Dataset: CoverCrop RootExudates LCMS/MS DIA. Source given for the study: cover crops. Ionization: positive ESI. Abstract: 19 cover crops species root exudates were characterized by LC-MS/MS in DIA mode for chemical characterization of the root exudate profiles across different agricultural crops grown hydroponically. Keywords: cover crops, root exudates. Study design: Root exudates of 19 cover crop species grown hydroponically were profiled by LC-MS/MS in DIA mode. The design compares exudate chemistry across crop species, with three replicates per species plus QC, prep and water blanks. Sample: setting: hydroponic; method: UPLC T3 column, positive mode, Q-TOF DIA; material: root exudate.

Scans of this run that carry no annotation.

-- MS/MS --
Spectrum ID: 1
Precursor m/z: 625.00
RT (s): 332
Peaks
100.112 ... 13
112.112 ... 15
114.092 ... 39
133.087 ... 17
149.024 ... 14
152.108 ... 11
207.067 ... 13
210.149 ... 12
265.107 ... 11
291.205 ... 18
352.209 ... 11
363.142 ... 25
375.235 ... 88
376.235 ... 16
389.215 ... 78
390.217 ... 14
419.261 ... 20
431.225 ... 20
433.241 ... 24
464.309 ... 27
479.153 ... 20
493.298 ... 27
509.406 ... 18
516.282 ... 74
516.784 ... 37
517.286 ... 12
523.271 ... 18
531.388 ... 100
532.391 ... 29
537.324 ... 48
538.327 ... 11
547.184 ... 60
548.188 ... 11
564.363 ... 27
577.393 ... 45
578.395 ... 13

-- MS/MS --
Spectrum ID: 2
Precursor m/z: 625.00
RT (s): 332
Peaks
100.113 ... 13
112.112 ... 14
114.092 ... 41
133.087 ... 14
149.024 ... 14
152.107 ... 13
207.066 ... 14
210.148 ... 15
265.107 ... 12
291.204 ... 17
363.142 ... 22
375.236 ... 78
376.238 ... 13
389.215 ... 64
390.217 ... 12
391.173 ... 11
419.262 ... 35
427.143 ... 11
431.225 ... 28
433.240 ... 24
464.310 ... 25
479.154 ... 18
493.298 ... 23
509.406 ... 17
516.282 ... 36
516.785 ... 15
523.272 ... 13
531.388 ... 100
532.390 ... 28
537.324 ... 56
538.327 ... 13
547.184 ... 51
564.363 ... 52
565.364 ... 14
577.394 ... 51
578.396 ... 17

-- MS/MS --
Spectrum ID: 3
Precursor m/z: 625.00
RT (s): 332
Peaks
100.112 ... 16
112.112 ... 17
114.091 ... 43
133.087 ... 14
149.023 ... 16
207.066 ... 14
210.148 ... 18
228.162 ... 12
265.107 ... 12
291.204 ... 15
363.142 ... 20
375.235 ... 73
376.236 ... 12
389.214 ... 59
390.218 ... 11
391.174 ... 17
419.261 ... 62
420.265 ... 12
427.143 ... 17
431.225 ... 36
433.240 ... 25
464.308 ... 35
479.152 ... 19
493.298 ... 23
509.406 ... 15
516.282 ... 16
531.387 ... 78
532.391 ... 22
537.323 ... 67
538.327 ... 15
542.380 ... 14
547.184 ... 32
564.362 ... 100
565.364 ... 30
577.393 ... 65
578.396 ... 19

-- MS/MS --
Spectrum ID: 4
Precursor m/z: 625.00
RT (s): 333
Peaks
100.113 ... 10
112.112 ... 12
114.092 ... 31
149.024 ... 10
207.066 ... 9
210.149 ... 16
228.163 ... 10
265.108 ... 7
279.095 ... 6
363.142 ... 11
375.236 ... 44
376.239 ... 7
389.215 ... 33
391.174 ... 13
419.262 ... 57
420.265 ... 11
427.143 ... 16
431.225 ... 23
433.241 ... 18
464.310 ... 37
465.313 ... 9
475.251 ... 8
479.154 ... 10
488.283 ... 8
493.298 ... 14
531.387 ... 30
532.390 ... 9
537.324 ... 47
538.327 ... 11
542.380 ... 14
547.185 ... 10
551.305 ... 7
564.362 ... 100
565.365 ... 30
577.394 ... 50
578.396 ... 15

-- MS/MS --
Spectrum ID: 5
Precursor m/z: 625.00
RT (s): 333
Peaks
100.112 ... 10
112.112 ... 13
114.092 ... 28
133.088 ... 6
149.024 ... 8
207.065 ... 8
210.148 ... 15
228.159 ... 6
265.107 ... 6
279.093 ... 6
363.141 ... 8
375.235 ... 40
376.238 ... 7
389.215 ... 28
391.174 ... 14
419.261 ... 66
420.265 ... 13
427.142 ... 20
431.226 ... 14
433.240 ... 15
464.309 ... 43
465.312 ... 9
475.251 ... 6
479.153 ... 9
488.283 ... 7
493.298 ... 11
531.387 ... 16
537.324 ... 46
538.327 ... 11
542.380 ... 14
551.303 ... 7
564.362 ... 100
565.364 ... 29
577.393 ... 50
578.396 ... 14
591.407 ... 7

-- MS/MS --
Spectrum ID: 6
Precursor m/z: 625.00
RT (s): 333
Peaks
84.960 ... 7
100.113 ... 13
112.112 ... 13
114.091 ... 34
149.023 ... 10
207.066 ... 10
210.149 ... 15
226.159 ... 8
228.162 ... 11
242.191 ... 8
265.108 ... 8
279.095 ... 7
363.142 ... 8
375.236 ... 43
376.240 ... 7
389.215 ... 33
391.174 ... 22
419.262 ... 94
420.265 ... 18
427.143 ... 25
431.226 ... 12
433.241 ... 18
464.309 ... 43
465.313 ... 11
479.153 ... 10
493.298 ... 12
531.388 ... 16
537.325 ... 53
538.328 ... 12
542.380 ... 14
551.305 ... 9
564.362 ... 100
565.365 ... 29
577.393 ... 49
578.396 ... 15
591.409 ... 9

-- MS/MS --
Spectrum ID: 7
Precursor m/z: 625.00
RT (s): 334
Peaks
100.112 ... 11
112.113 ... 11
114.092 ... 30
149.024 ... 9
207.066 ... 9
210.149 ... 13
226.160 ... 8
228.163 ... 10
238.159 ... 7
242.191 ... 7
265.108 ... 7
279.094 ... 7
290.173 ... 8
375.236 ... 31
389.215 ... 27
391.174 ... 26
419.262 ... 100
420.265 ... 20
427.142 ... 21
431.226 ... 9
433.241 ... 17
464.310 ... 26
479.153 ... 10
493.297 ... 8
531.388 ... 30
532.391 ... 9
537.325 ... 45
538.326 ... 11
542.380 ... 9
551.305 ... 8
564.363 ... 69
565.365 ... 20
577.394 ... 32
578.397 ... 9
586.225 ... 7
591.408 ... 8

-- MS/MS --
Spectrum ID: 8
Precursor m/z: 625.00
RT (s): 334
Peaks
100.112 ... 8
112.112 ... 8
114.092 ... 25
149.024 ... 8
207.066 ... 8
210.149 ... 10
226.158 ... 6
228.164 ... 8
238.160 ... 6
265.107 ... 7
290.173 ... 8
375.235 ... 20
389.215 ... 19
391.173 ... 22
398.221 ... 6
419.262 ... 100
420.265 ... 20
427.143 ... 13
431.226 ... 10
433.240 ... 13
464.309 ... 11
479.152 ... 9
493.298 ... 6
509.406 ... 11
531.388 ... 57
532.391 ... 16
537.324 ... 38
537.785 ... 6
538.296 ... 6
538.327 ... 8
551.304 ... 6
564.362 ... 41
565.364 ... 11
577.394 ... 15
586.225 ... 6
591.407 ... 6

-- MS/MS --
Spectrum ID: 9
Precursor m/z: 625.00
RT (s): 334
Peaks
100.113 ... 7
112.112 ... 8
114.092 ... 21
133.087 ... 5
149.024 ... 6
207.066 ... 7
210.149 ... 6
238.160 ... 6
265.107 ... 6
290.174 ... 6
375.235 ... 14
389.216 ... 14
391.173 ... 15
398.220 ... 9
419.262 ... 100
420.265 ... 20
427.142 ... 5
431.226 ... 11
433.240 ... 11
464.310 ... 6
477.266 ... 5
479.153 ... 9
491.394 ... 6
509.407 ... 16
510.409 ... 5
531.388 ... 87
532.391 ... 25
537.324 ... 33
537.786 ... 6
538.304 ... 16
551.303 ... 6
564.363 ... 22
565.365 ... 7
577.394 ... 6
586.225 ... 5
591.410 ... 5

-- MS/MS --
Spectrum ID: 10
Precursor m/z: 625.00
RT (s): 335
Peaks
100.113 ... 6
112.113 ... 7
114.092 ... 18
133.087 ... 5
149.023 ... 6
207.065 ... 6
210.149 ... 6
228.168 ... 7
238.159 ... 5
240.175 ... 6
265.107 ... 5
375.235 ... 9
389.215 ... 10
391.174 ... 8
398.219 ... 11
419.262 ... 99
420.265 ... 20
431.225 ... 9
433.241 ... 10
477.266 ... 6
479.152 ... 7
491.394 ... 7
505.371 ... 5
509.406 ... 19
510.410 ... 6
531.388 ... 100
532.391 ... 29
533.395 ... 5
537.324 ... 28
538.300 ... 24
538.797 ... 9
551.303 ... 5
561.200 ... 5
563.181 ... 11
564.363 ... 10
591.407 ... 5

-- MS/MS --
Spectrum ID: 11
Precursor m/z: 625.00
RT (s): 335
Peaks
100.112 ... 5
112.112 ... 6
114.092 ... 18
133.086 ... 6
149.024 ... 6
207.066 ... 7
210.148 ... 5
228.173 ... 6
238.160 ... 5
240.175 ... 10
265.107 ... 5
375.234 ... 5
389.215 ... 7
398.220 ... 11
419.261 ... 100
420.265 ... 20
431.225 ... 8
433.241 ... 11
477.266 ... 6
479.153 ... 7
491.393 ... 6
505.371 ... 12
509.406 ... 17
510.407 ... 4
531.388 ... 92
532.391 ... 26
533.393 ... 4
537.324 ... 27
538.298 ... 40
538.797 ... 17
539.300 ... 6
551.304 ... 5
561.200 ... 7
563.180 ... 23
564.362 ... 7
591.407 ... 5

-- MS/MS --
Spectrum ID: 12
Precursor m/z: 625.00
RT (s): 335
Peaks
100.112 ... 4
112.112 ... 6
114.091 ... 17
133.086 ... 7
149.024 ... 7
207.066 ... 7
210.148 ... 6
228.169 ... 8
238.159 ... 7
240.175 ... 14
265.107 ... 5
389.215 ... 6
398.219 ... 7
419.261 ... 100
420.265 ... 19
431.225 ... 6
433.240 ... 12
477.265 ... 7
479.153 ... 7
505.372 ... 24
506.374 ... 6
509.405 ... 11
531.388 ... 61
532.390 ... 17
535.290 ... 5
537.323 ... 25
538.296 ... 56
538.796 ... 25
539.299 ... 9
546.281 ... 5
551.303 ... 4
561.200 ... 9
563.179 ... 37
564.183 ... 6
564.363 ... 7
591.406 ... 4

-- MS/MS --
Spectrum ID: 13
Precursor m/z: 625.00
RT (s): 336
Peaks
89.060 ... 4
100.113 ... 5
112.112 ... 7
114.091 ... 16
133.087 ... 7
149.024 ... 8
207.066 ... 7
210.147 ... 6
228.168 ... 7
238.159 ... 9
240.175 ... 18
265.107 ... 6
389.212 ... 4
398.220 ... 5
419.261 ... 100
420.264 ... 19
431.225 ... 4
433.240 ... 13
477.265 ... 8
479.152 ... 6
505.371 ... 46
506.374 ... 13
509.406 ... 6
531.387 ... 34
532.390 ... 9
535.288 ... 4
537.323 ... 22
538.296 ... 58
538.797 ... 26
539.297 ... 8
545.284 ... 5
551.303 ... 4
561.199 ... 8
563.179 ... 52
564.183 ... 9
564.362 ... 10

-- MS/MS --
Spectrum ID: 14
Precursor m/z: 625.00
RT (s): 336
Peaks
100.112 ... 5
112.112 ... 7
114.091 ... 15
133.087 ... 6
149.023 ... 10
207.066 ... 9
210.148 ... 5
229.048 ... 4
238.160 ... 14
240.175 ... 19
265.107 ... 7
266.213 ... 4
419.261 ... 100
420.265 ... 20
433.241 ... 14
477.265 ... 10
479.153 ... 9
483.391 ... 5
505.372 ... 80
506.375 ... 22
531.387 ... 16
532.390 ... 4
537.324 ... 22
538.297 ... 42
538.797 ... 19
539.299 ... 7
545.284 ... 6
546.281 ... 4
551.304 ... 4
561.200 ... 7
563.179 ... 66
564.182 ... 11
564.362 ... 14
565.365 ... 4
577.393 ... 4
579.154 ... 5

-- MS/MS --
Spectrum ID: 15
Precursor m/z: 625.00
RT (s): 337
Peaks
84.960 ... 4
100.112 ... 5
112.112 ... 8
114.092 ... 16
133.087 ... 5
149.024 ... 14
201.047 ... 4
207.065 ... 12
210.147 ... 5
229.048 ... 6
238.159 ... 19
240.175 ... 20
265.107 ... 9
297.076 ... 4
419.261 ... 100
420.265 ... 20
423.361 ... 7
433.240 ... 14
477.266 ... 10
479.153 ... 12
483.390 ... 6
505.372 ... 96
506.375 ... 27
531.387 ... 6
537.323 ... 19
538.299 ... 22
538.797 ... 9
545.285 ... 6
551.304 ... 4
561.200 ... 4
563.179 ... 65
564.182 ... 11
564.363 ... 16
565.365 ... 5
579.153 ... 5
591.408 ... 4

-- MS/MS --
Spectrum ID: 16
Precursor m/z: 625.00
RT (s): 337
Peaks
84.960 ... 4
100.112 ... 5
112.112 ... 8
114.092 ... 15
133.088 ... 4
149.024 ... 16
207.065 ... 14
210.149 ... 4
229.047 ... 7
238.159 ... 18
240.175 ... 16
265.108 ... 13
266.212 ... 4
403.101 ... 4
419.262 ... 100
420.265 ... 21
423.362 ... 11
433.241 ... 16
477.265 ... 10
479.153 ... 18
483.389 ... 5
505.372 ... 85
506.375 ... 23
537.324 ... 18
538.302 ... 11
538.798 ... 4
545.285 ... 4
551.304 ... 4
563.180 ... 49
564.182 ... 8
564.363 ... 12
565.366 ... 4
575.393 ... 4
579.154 ... 4
581.354 ... 5
591.407 ... 7

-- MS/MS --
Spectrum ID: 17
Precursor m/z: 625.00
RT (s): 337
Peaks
84.960 ... 4
100.113 ... 5
112.112 ... 7
114.092 ... 13
133.087 ... 4
149.024 ... 16
207.066 ... 15
210.148 ... 4
229.047 ... 7
238.160 ... 13
240.175 ... 13
265.107 ... 15
286.047 ... 7
301.072 ... 4
398.219 ... 5
403.101 ... 4
419.262 ... 100
420.265 ... 20
423.363 ... 11
424.365 ... 3
433.241 ... 19
434.245 ... 4
435.239 ... 4
477.266 ... 9
479.153 ... 21
480.156 ... 4
505.372 ... 56
506.375 ... 15
537.324 ... 16
538.301 ... 4
551.302 ... 4
563.180 ... 26
564.184 ... 4
564.363 ... 9
581.351 ... 5
591.406 ... 9

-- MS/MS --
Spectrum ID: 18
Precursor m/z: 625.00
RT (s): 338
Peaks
84.960 ... 4
100.112 ... 4
112.112 ... 7
114.092 ... 13
133.087 ... 4
149.024 ... 15
207.066 ... 16
210.148 ... 5
229.048 ... 6
238.159 ... 8
240.175 ... 11
265.108 ... 15
279.095 ... 4
286.047 ... 16
301.071 ... 9
398.219 ... 7
403.100 ... 4
419.262 ... 100
420.265 ... 20
423.362 ... 8
433.241 ... 25
434.245 ... 5
435.237 ... 4
477.266 ... 9
479.153 ... 22
480.156 ... 4
505.372 ... 29
506.375 ... 8
537.324 ... 15
538.324 ... 4
551.304 ... 4
563.180 ... 10
564.363 ... 10
577.394 ... 4
581.353 ... 6
591.405 ... 10

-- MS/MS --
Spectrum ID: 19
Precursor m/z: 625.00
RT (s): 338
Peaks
84.960 ... 4
100.113 ... 4
112.112 ... 7
114.092 ... 14
133.087 ... 5
149.023 ... 14
201.047 ... 4
207.066 ... 14
210.149 ... 5
229.048 ... 4
238.159 ... 5
240.176 ... 10
265.107 ... 15
276.103 ... 6
286.048 ... 30
287.053 ... 5
301.072 ... 16
398.219 ... 8
419.262 ... 100
420.264 ... 20
423.361 ... 5
433.241 ... 29
434.245 ... 6
435.237 ... 5
477.266 ... 10
479.153 ... 20
480.157 ... 4
505.372 ... 14
537.324 ... 13
538.325 ... 4
563.181 ... 4
564.362 ... 16
565.365 ... 5
577.392 ... 5
581.352 ... 8
591.405 ... 10

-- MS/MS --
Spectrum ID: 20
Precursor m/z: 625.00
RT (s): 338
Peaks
84.960 ... 4
100.112 ... 5
112.112 ... 7
114.092 ... 16
133.086 ... 5
149.023 ... 11
201.048 ... 4
207.066 ... 12
210.147 ... 6
224.144 ... 4
240.175 ... 9
265.107 ... 14
269.081 ... 4
276.103 ... 7
279.095 ... 4
285.040 ... 5
286.047 ... 48
287.051 ... 7
301.071 ... 25
302.075 ... 4
398.219 ... 8
419.261 ... 100
420.265 ... 20
433.241 ... 32
434.244 ... 7
435.238 ... 6
477.267 ... 11
479.153 ... 18
480.156 ... 4
505.371 ... 6
537.324 ... 14
564.362 ... 29
565.364 ... 8
577.394 ... 8
581.350 ... 10
591.402 ... 9

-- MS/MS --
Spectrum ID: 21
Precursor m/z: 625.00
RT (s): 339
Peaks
84.960 ... 4
100.112 ... 5
112.113 ... 7
114.092 ... 18
133.086 ... 5
149.024 ... 11
201.047 ... 4
207.065 ... 12
208.113 ... 5
210.147 ... 7
222.128 ... 4
228.164 ... 5
240.175 ... 9
265.108 ... 16
276.102 ... 5
279.094 ... 4
285.039 ... 8
286.047 ... 64
287.051 ... 10
301.071 ... 32
302.075 ... 5
398.220 ... 5
419.261 ... 100
420.265 ... 21
433.241 ... 32
434.244 ... 7
435.237 ... 5
477.265 ... 13
479.152 ... 19
537.324 ... 13
559.798 ... 5
564.362 ... 41
565.365 ... 13
577.393 ... 9
581.350 ... 13
591.407 ... 6

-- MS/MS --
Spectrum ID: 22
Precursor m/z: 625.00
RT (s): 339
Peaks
84.960 ... 5
100.113 ... 5
112.112 ... 8
114.092 ... 20
133.087 ... 5
149.024 ... 14
201.048 ... 4
207.066 ... 14
208.112 ... 11
210.148 ... 8
222.128 ... 11
228.163 ... 5
240.175 ... 11
265.108 ... 19
285.040 ... 8
286.047 ... 66
287.052 ... 10
301.071 ... 35
302.076 ... 6
419.262 ... 100
420.264 ... 20
433.241 ... 30
434.244 ... 5
463.289 ... 6
477.266 ... 14
479.152 ... 23
480.156 ... 5
537.324 ... 11
542.380 ... 5
559.798 ... 6
560.305 ... 10
564.362 ... 56
565.365 ... 17
577.393 ... 10
581.349 ... 16
589.393 ... 4

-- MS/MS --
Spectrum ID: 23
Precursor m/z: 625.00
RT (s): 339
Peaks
100.113 ... 6
112.112 ... 8
114.091 ... 23
133.087 ... 6
149.024 ... 16
207.065 ... 17
207.104 ... 6
208.112 ... 21
210.147 ... 9
222.128 ... 25
223.132 ... 5
228.164 ... 6
240.175 ... 12
265.107 ... 22
279.095 ... 5
285.040 ... 5
286.047 ... 51
287.051 ... 8
301.071 ... 27
419.261 ... 100
420.262 ... 22
433.241 ... 30
434.243 ... 6
463.290 ... 10
477.266 ... 15
479.152 ... 30
480.156 ... 6
537.323 ... 9
542.380 ... 8
560.307 ... 20
560.807 ... 9
564.361 ... 65
565.364 ... 20
577.393 ... 11
581.349 ... 18
589.392 ... 5

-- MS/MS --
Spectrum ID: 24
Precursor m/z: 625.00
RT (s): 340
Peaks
100.112 ... 6
112.112 ... 8
114.092 ... 24
133.086 ... 7
149.023 ... 20
207.066 ... 20
207.104 ... 8
208.112 ... 28
210.148 ... 8
222.128 ... 37
223.132 ... 7
229.048 ... 6
240.175 ... 12
265.107 ... 25
286.047 ... 28
301.071 ... 14
419.261 ... 100
420.260 ... 24
433.240 ... 29
463.289 ... 16
475.251 ... 9
477.266 ... 16
479.152 ... 34
480.156 ... 7
537.323 ... 9
542.380 ... 7
560.307 ... 40
560.809 ... 20
561.311 ... 8
564.361 ... 56
565.363 ... 16
577.196 ... 7
577.393 ... 13
581.349 ... 21
582.354 ... 6
589.393 ... 5

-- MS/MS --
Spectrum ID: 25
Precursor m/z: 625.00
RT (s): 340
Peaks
112.112 ... 10
114.092 ... 25
133.087 ... 9
149.024 ... 27
207.066 ... 23
207.104 ... 10
208.112 ... 34
209.116 ... 7
210.148 ... 9
222.128 ... 46
223.131 ... 8
240.176 ... 12
265.107 ... 28
286.047 ... 13
301.072 ... 8
419.261 ... 100
420.240 ... 15
420.263 ... 17
433.241 ... 34
434.243 ... 7
463.288 ... 30
475.251 ... 19
477.266 ... 18
479.152 ... 39
480.157 ... 8
531.386 ... 19
537.323 ... 9
560.308 ... 65
560.810 ... 33
561.311 ... 11
564.361 ... 37
565.364 ... 11
577.194 ... 17
577.392 ... 14
581.350 ... 23
618.454 ... 8

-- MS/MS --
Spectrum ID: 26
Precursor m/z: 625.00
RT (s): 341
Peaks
112.112 ... 10
114.091 ... 29
133.086 ... 10
149.024 ... 31
207.065 ... 27
207.104 ... 9
208.112 ... 32
210.149 ... 10
222.128 ... 42
240.175 ... 11
265.107 ... 30
419.261 ... 100
420.242 ... 20
420.267 ... 12
433.242 ... 39
439.193 ... 8
463.288 ... 51
464.292 ... 10
469.111 ... 10
475.251 ... 26
477.265 ... 21
479.152 ... 45
480.155 ... 8
509.406 ... 10
531.387 ... 49
532.391 ... 14
537.324 ... 9
560.309 ... 68
560.811 ... 33
561.312 ... 13
564.362 ... 20
567.298 ... 8
577.196 ... 31
577.394 ... 18
581.350 ... 25
618.456 ... 19

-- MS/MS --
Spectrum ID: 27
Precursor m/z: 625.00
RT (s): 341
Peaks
112.113 ... 11
114.092 ... 32
133.086 ... 10
149.024 ... 33
207.066 ... 28
208.112 ... 24
210.148 ... 12
222.128 ... 30
240.175 ... 11
252.175 ... 10
265.107 ... 30
419.262 ... 100
420.239 ... 26
420.266 ... 12
420.736 ... 10
427.196 ... 12
433.241 ... 42
463.288 ... 74
464.291 ... 16
469.111 ... 15
475.252 ... 28
477.265 ... 23
479.153 ... 46
509.406 ... 19
531.388 ... 91
532.391 ... 26
537.324 ... 9
560.309 ... 51
560.811 ... 26
561.311 ... 10
567.297 ... 11
577.195 ... 48
577.394 ... 22
581.351 ... 28
618.456 ... 38
619.458 ... 12

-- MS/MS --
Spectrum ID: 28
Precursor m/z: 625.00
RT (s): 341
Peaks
100.112 ... 10
112.112 ... 10
114.092 ... 31
149.024 ... 26
207.066 ... 23
208.112 ... 14
210.148 ... 10
222.128 ... 15
237.076 ... 9
240.176 ... 10
252.175 ... 9
265.107 ... 25
419.262 ... 81
420.235 ... 12
420.262 ... 15
427.196 ... 11
433.241 ... 36
463.288 ... 86
464.290 ... 18
469.111 ... 19
475.251 ... 20
477.265 ... 22
479.153 ... 36
509.406 ... 21
531.388 ... 100
532.391 ... 29
537.323 ... 8
560.309 ... 24
560.811 ... 11
567.300 ... 10
577.196 ... 50
577.393 ... 22
578.198 ... 9
581.350 ... 28
618.456 ... 54
619.459 ... 18

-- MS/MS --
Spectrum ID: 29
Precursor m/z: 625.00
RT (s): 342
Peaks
100.112 ... 8
112.113 ... 10
114.092 ... 31
149.023 ... 25
193.050 ... 9
201.048 ... 7
207.066 ... 20
208.113 ... 8
210.148 ... 11
222.128 ... 8
237.077 ... 16
240.175 ... 15
252.175 ... 8
265.108 ... 25
419.261 ... 70
420.262 ... 14
427.196 ... 10
433.241 ... 31
463.288 ... 100
464.291 ... 22
469.111 ... 29
475.251 ... 15
477.265 ... 21
479.153 ... 34
509.407 ... 19
531.388 ... 89
532.391 ... 25
537.326 ... 8
560.309 ... 11
577.196 ... 43
577.394 ... 24
578.198 ... 7
581.351 ... 27
618.456 ... 59
619.459 ... 20
622.489 ... 8

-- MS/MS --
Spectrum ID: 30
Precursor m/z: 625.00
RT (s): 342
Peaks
84.960 ... 6
100.113 ... 8
112.113 ... 9
114.091 ... 26
149.024 ... 22
193.050 ... 11
207.066 ... 16
210.148 ... 10
237.076 ... 20
240.175 ... 18
252.176 ... 7
265.107 ... 22
279.094 ... 6
285.076 ... 16
419.262 ... 55
420.264 ... 11
427.196 ... 6
433.241 ... 23
457.153 ... 11
463.288 ... 100
464.291 ... 22
469.110 ... 33
470.115 ... 7
475.250 ... 10
477.265 ... 18
479.152 ... 29
509.405 ... 9
531.387 ... 49
532.391 ... 14
577.194 ... 22
577.393 ... 21
578.395 ... 6
581.350 ... 23
582.355 ... 6
618.456 ... 41
619.457 ... 13

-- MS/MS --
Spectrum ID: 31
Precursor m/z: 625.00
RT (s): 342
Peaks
100.112 ... 6
112.113 ... 8
114.092 ... 20
137.023 ... 8
149.024 ... 17
193.050 ... 9
201.047 ... 5
207.066 ... 14
210.148 ... 8
225.056 ... 9
229.086 ... 6
237.077 ... 18
240.175 ... 23
265.107 ... 18
279.094 ... 6
285.076 ... 33
419.261 ... 44
420.264 ... 8
433.241 ... 18
457.153 ... 16
463.288 ... 100
464.291 ... 21
469.111 ... 29
470.115 ... 6
475.251 ... 8
477.265 ... 16
479.153 ... 24
519.350 ... 5
531.387 ... 23
532.391 ... 6
577.194 ... 9
577.394 ... 24
578.395 ... 7
581.350 ... 19
618.456 ... 22
619.458 ... 8

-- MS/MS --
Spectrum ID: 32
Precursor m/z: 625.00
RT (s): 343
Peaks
100.113 ... 5
112.112 ... 6
114.092 ... 17
137.023 ... 14
149.023 ... 14
193.050 ... 5
201.048 ... 6
207.066 ... 11
210.148 ... 7
225.055 ... 15
229.086 ... 9
237.076 ... 11
240.175 ... 25
241.180 ... 5
252.176 ... 5
265.107 ... 14
276.102 ... 5
279.094 ... 5
285.076 ... 53
286.079 ... 9
419.261 ... 36
420.233 ... 5
420.264 ... 6
433.241 ... 14
457.153 ... 21
463.287 ... 100
464.291 ... 20
469.111 ... 18
475.251 ... 6
477.265 ... 13
479.152 ... 20
531.387 ... 9
577.393 ... 27
578.396 ... 8
581.349 ... 16
618.455 ... 11

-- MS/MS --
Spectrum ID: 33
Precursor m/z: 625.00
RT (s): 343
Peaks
100.112 ... 5
112.113 ... 6
114.092 ... 17
137.024 ... 21
149.024 ... 13
201.048 ... 5
207.066 ... 11
210.148 ... 6
225.055 ... 22
229.086 ... 13
237.077 ... 6
240.175 ... 27
241.178 ... 5
265.107 ... 13
276.102 ... 9
277.095 ... 5
285.076 ... 83
286.079 ... 14
397.132 ... 5
419.261 ... 29
420.236 ... 11
427.142 ... 5
433.240 ... 13
457.152 ... 26
463.287 ... 100
464.291 ... 21
465.294 ... 5
469.111 ... 9
475.251 ... 7
477.265 ... 13
479.152 ... 18
521.162 ... 5
577.393 ... 32
578.396 ... 10
581.350 ... 15
591.409 ... 6

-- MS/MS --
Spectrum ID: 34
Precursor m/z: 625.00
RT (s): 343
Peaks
100.113 ... 5
112.112 ... 6
114.091 ... 15
137.024 ... 23
149.024 ... 14
207.066 ... 10
210.149 ... 5
225.055 ... 25
229.086 ... 15
240.175 ... 20
252.042 ... 5
252.176 ... 5
257.082 ... 5
265.107 ... 11
276.102 ... 12
277.095 ... 5
285.076 ... 92
286.080 ... 16
419.261 ... 24
420.235 ... 13
427.197 ... 6
433.240 ... 11
452.226 ... 5
455.138 ... 5
457.153 ... 22
463.288 ... 100
464.292 ... 22
475.251 ... 7
477.266 ... 12
479.152 ... 16
521.163 ... 6
577.393 ... 32
578.396 ... 10
581.351 ... 13
582.332 ... 7
591.410 ... 5

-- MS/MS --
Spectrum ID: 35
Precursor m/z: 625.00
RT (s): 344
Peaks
100.112 ... 5
112.112 ... 6
114.092 ... 14
137.023 ... 22
149.024 ... 18
207.066 ... 12
210.146 ... 7
225.055 ... 23
229.086 ... 14
240.175 ... 17
252.042 ... 5
252.175 ... 8
257.081 ... 5
265.107 ... 12
276.102 ... 16
277.100 ... 5
285.076 ... 91
286.079 ... 15
419.261 ... 20
420.234 ... 15
420.733 ... 5
427.195 ... 11
433.241 ... 9
452.224 ... 6
455.138 ... 5
457.152 ... 17
463.287 ... 100
464.292 ... 23
475.251 ... 8
477.264 ... 13
479.152 ... 15
521.164 ... 8
577.393 ... 35
578.395 ... 11
581.350 ... 12
582.322 ... 11

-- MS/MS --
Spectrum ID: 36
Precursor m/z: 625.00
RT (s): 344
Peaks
100.112 ... 5
112.112 ... 6
114.092 ... 15
133.087 ... 6
137.024 ... 16
149.024 ... 27
166.050 ... 13
207.065 ... 12
225.055 ... 18
229.085 ... 10
240.175 ... 14
252.175 ... 9
265.107 ... 12
276.102 ... 14
285.076 ... 65
286.080 ... 11
290.172 ... 6
419.261 ... 17
420.235 ... 12
427.195 ... 15
433.240 ... 7
457.152 ... 10
463.287 ... 100
464.291 ... 22
475.250 ... 9
477.265 ... 13
479.152 ... 13
521.163 ... 8
521.290 ... 5
577.393 ... 31
578.395 ... 9
581.349 ... 11
582.323 ... 20
582.822 ... 10
591.210 ... 7
618.455 ... 10

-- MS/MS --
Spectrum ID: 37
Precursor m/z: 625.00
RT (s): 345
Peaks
114.092 ... 14
121.029 ... 7
133.087 ... 6
137.024 ... 9
149.024 ... 41
166.050 ... 27
207.066 ... 13
225.055 ... 9
229.047 ... 7
240.175 ... 13
252.175 ... 9
265.108 ... 10
276.102 ... 9
285.076 ... 36
286.079 ... 6
290.173 ... 9
419.262 ... 14
420.234 ... 7
427.195 ... 14
433.240 ... 6
463.288 ... 100
464.291 ... 22
475.251 ... 8
477.266 ... 14
479.153 ... 11
521.163 ... 7
521.293 ... 6
577.393 ... 24
578.395 ... 8
581.351 ... 10
582.322 ... 32
582.823 ... 16
583.326 ... 7
591.211 ... 9
618.456 ... 22
619.458 ... 8

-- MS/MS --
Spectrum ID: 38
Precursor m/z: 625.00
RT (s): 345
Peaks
100.112 ... 6
112.113 ... 6
114.091 ... 15
121.029 ... 10
123.045 ... 6
133.087 ... 6
138.092 ... 11
149.024 ... 51
166.050 ... 45
207.066 ... 14
229.048 ... 10
240.175 ... 12
248.129 ... 8
252.175 ... 8
265.107 ... 9
278.173 ... 6
285.076 ... 16
290.173 ... 9
316.228 ... 6
419.261 ... 10
427.195 ... 10
435.127 ... 7
463.288 ... 100
464.291 ... 22
477.265 ... 13
479.153 ... 8
521.293 ... 7
577.393 ... 17
581.351 ... 9
582.322 ... 31
582.823 ... 16
583.324 ... 6
591.210 ... 9
593.190 ... 14
618.456 ... 42
619.459 ... 14

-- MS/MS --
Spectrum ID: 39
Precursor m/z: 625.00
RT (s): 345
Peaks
100.112 ... 6
110.097 ... 6
112.112 ... 6
114.092 ... 15
121.029 ... 10
123.045 ... 7
138.092 ... 18
149.024 ... 58
166.050 ... 56
207.066 ... 14
229.048 ... 12
240.175 ... 12
248.128 ... 11
252.175 ... 7
265.108 ... 7
278.173 ... 10
285.077 ... 6
290.173 ... 7
315.179 ... 6
419.261 ... 7
435.126 ... 9
463.288 ... 100
464.291 ... 22
477.266 ... 13
479.153 ... 6
521.293 ... 8
577.393 ... 11
581.351 ... 8
582.323 ... 22
582.823 ... 11
591.211 ... 9
591.408 ... 6
593.190 ... 26
596.474 ... 6
618.457 ... 64
619.460 ... 22

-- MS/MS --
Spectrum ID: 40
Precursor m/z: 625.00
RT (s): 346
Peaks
83.086 ... 6
100.112 ... 7
110.097 ... 7
112.112 ... 6
114.092 ... 15
121.029 ... 10
123.044 ... 7
138.092 ... 22
149.024 ... 59
166.050 ... 57
207.066 ... 14
229.048 ... 15
240.175 ... 12
248.129 ... 11
252.175 ... 8
278.173 ... 13
279.206 ... 9
315.179 ... 7
435.126 ... 12
442.246 ... 9
447.203 ... 8
463.288 ... 100
464.291 ... 22
477.266 ... 16
504.339 ... 6
521.294 ... 9
577.394 ... 7
581.351 ... 7
582.324 ... 13
591.211 ... 6
591.408 ... 9
593.191 ... 42
594.193 ... 7
596.474 ... 6
618.456 ... 75
619.459 ... 25
